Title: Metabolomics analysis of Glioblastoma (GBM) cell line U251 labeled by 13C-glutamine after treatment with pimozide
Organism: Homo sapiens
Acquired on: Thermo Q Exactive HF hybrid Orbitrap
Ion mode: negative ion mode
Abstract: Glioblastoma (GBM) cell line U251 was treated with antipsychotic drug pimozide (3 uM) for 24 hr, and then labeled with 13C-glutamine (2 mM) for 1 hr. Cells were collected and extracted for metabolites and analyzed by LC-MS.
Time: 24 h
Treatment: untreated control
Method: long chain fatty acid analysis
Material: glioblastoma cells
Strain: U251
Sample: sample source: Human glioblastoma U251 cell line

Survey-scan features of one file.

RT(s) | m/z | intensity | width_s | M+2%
1061 | 748.517 | 2.3e6 | 8 | -
1062 | 749.520 | 9.9e5 | 8 | -
1062 | 762.532 | 9.0e5 | 8 | 18
1063 | 750.523 | 3.8e5 | 8 | -
1063 | 772.517 | 7.8e5 | 6 | -
1064 | 494.459 | 9.9e5 | 3 | 6
1069 | 749.585 | 1.5e6 | 3 | 14
1069 | 763.601 | 6.3e5 | 3 | 14
1072 | 749.520 | 8.9e5 | 4 | -
1072 | 763.535 | 3.8e5 | 4 | -
1073 | 363.327 | 9.0e5 | 3 | 8
1079 | 710.479 | 8.7e5 | 3 | 16
1079 | 760.558 | 1.2e6 | 3 | 11
1079 | 325.312 | 8.0e5 | 2 | 4
1079 | 686.479 | 1.9e6 | 4 | 12
1079 | 760.493 | 1.5e6 | 3 | 15
1080 | 283.264 | 1.2e6 | 4 | -
1080 | 351.252 | 4.8e5 | 4 | -
1080 | 255.233 | 8.7e5 | 4 | -
1081 | 186.114 | 5.2e5 | 5 | -
1081 | 552.464 | 1.3e6 | 2 | 20
1081 | 566.480 | 4.2e5 | 2 | 20
1087 | 774.532 | 1.9e6 | 8 | -
1087 | 788.548 | 8.1e5 | 14 | -
1087 | 313.079 | 5.7e5 | 3 | 14
1091 | 762.532 | 4.0e5 | 5 | -
1099 | 744.566 | 4.3e5 | 3 | 14
1104 | 750.533 | 1.7e6 | 5 | 14
1104 | 764.548 | 8.1e5 | 5 | 14
1107 | 774.532 | 6.4e5 | 3 | -
1107 | 788.548 | 3.8e5 | 6 | -
1109 | 339.327 | 1.3e6 | 3 | 3
1116 | 365.343 | 2.1e6 | 3 | 6
1121 | 776.548 | 1.0e6 | 14 | 15
1121 | 790.564 | 5.2e5 | 14 | 15
1125 | 554.480 | 5.5e5 | 3 | 24
1127 | 489.278 | 8.2e5 | 6 | 6
1132 | 738.510 | 4.9e5 | 3 | 14
1135 | 714.511 | 4.2e5 | 5 | 12
1140 | 746.515 | 1.1e6 | 3 | 13
1144 | 764.527 | 1.1e6 | 4 | 14
1150 | 772.532 | 4.0e5 | 6 | 15
1154 | 722.515 | 1.4e6 | 4 | 13
1156 | 778.563 | 4.3e5 | 5 | 14
1164 | 367.359 | 5.5e5 | 3 | 4
1165 | 748.532 | 6.2e5 | 8 | -
1168 | 790.543 | 3.9e5 | 3 | 15
1173 | 582.511 | 5.1e5 | 3 | 22
1174 | 716.526 | 4.3e5 | 8 | -
1181 | 766.543 | 9.9e5 | 4 | 14
1183 | 742.541 | 1.6e6 | 2 | 12
1185 | 581.527 | 6.9e5 | 10 | 10
1185 | 595.543 | 4.7e5 | 10 | 9
1221 | 744.557 | 5.5e5 | 2 | 12
1227 | 624.578 | 5.2e5 | 3 | -
1227 | 606.559 | 5.0e5 | 3 | -
1228 | 609.560 | 1.9e6 | 3 | 10
1228 | 623.575 | 1.3e6 | 3 | -
1256 | 745.504 | 3.9e5 | 3 | -
